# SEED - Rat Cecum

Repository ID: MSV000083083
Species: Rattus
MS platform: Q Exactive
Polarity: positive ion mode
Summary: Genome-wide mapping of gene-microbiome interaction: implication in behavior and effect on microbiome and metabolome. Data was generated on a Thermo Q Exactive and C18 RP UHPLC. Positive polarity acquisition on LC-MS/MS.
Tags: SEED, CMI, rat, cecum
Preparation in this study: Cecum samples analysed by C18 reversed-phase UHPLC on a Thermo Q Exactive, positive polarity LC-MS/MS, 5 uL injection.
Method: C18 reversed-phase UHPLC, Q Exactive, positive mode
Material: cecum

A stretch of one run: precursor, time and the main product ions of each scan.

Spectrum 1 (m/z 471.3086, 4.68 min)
strong (>30%): 471.308
medium (5-30%): 431.275
weak (<5%): 129.965 195.841 220.831

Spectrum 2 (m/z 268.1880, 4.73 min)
strong (>30%): 250.178 268.188
medium (5-30%): 214.962 224.125 251.180

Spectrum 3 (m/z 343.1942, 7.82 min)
strong (>30%): 343.194
medium (5-30%): 98.877 120.723 121.384
weak (<5%): 58.156

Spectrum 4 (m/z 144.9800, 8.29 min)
strong (>30%): 121.966
medium (5-30%): 62.929 103.955
weak (<5%): 144.982

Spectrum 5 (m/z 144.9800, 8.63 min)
strong (>30%): 121.966
medium (5-30%): 62.929 103.955
weak (<5%): 144.982

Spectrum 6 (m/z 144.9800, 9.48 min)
strong (>30%): 121.966
medium (5-30%): 62.929 103.955
weak (<5%): 144.982

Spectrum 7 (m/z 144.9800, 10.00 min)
strong (>30%): 121.966
medium (5-30%): 62.929 103.956
weak (<5%): 144.982

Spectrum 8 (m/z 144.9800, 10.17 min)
strong (>30%): 121.966
medium (5-30%): 62.929 103.955
weak (<5%): 144.982

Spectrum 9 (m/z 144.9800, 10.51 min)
strong (>30%): 121.966
medium (5-30%): 62.929 103.955
weak (<5%): 144.982

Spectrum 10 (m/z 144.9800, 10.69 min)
strong (>30%): 121.966
medium (5-30%): 62.929 103.955
weak (<5%): 144.982

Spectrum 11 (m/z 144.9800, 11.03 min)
strong (>30%): 121.966
medium (5-30%): 62.929 103.955
weak (<5%): 144.982

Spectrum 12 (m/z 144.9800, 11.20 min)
strong (>30%): 121.966
medium (5-30%): 62.929 103.955
weak (<5%): 144.982

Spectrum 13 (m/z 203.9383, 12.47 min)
strong (>30%): 185.928 203.938
medium (5-30%): 51.918 84.960

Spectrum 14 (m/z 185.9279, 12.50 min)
strong (>30%): 185.928
medium (5-30%): 84.960 98.974
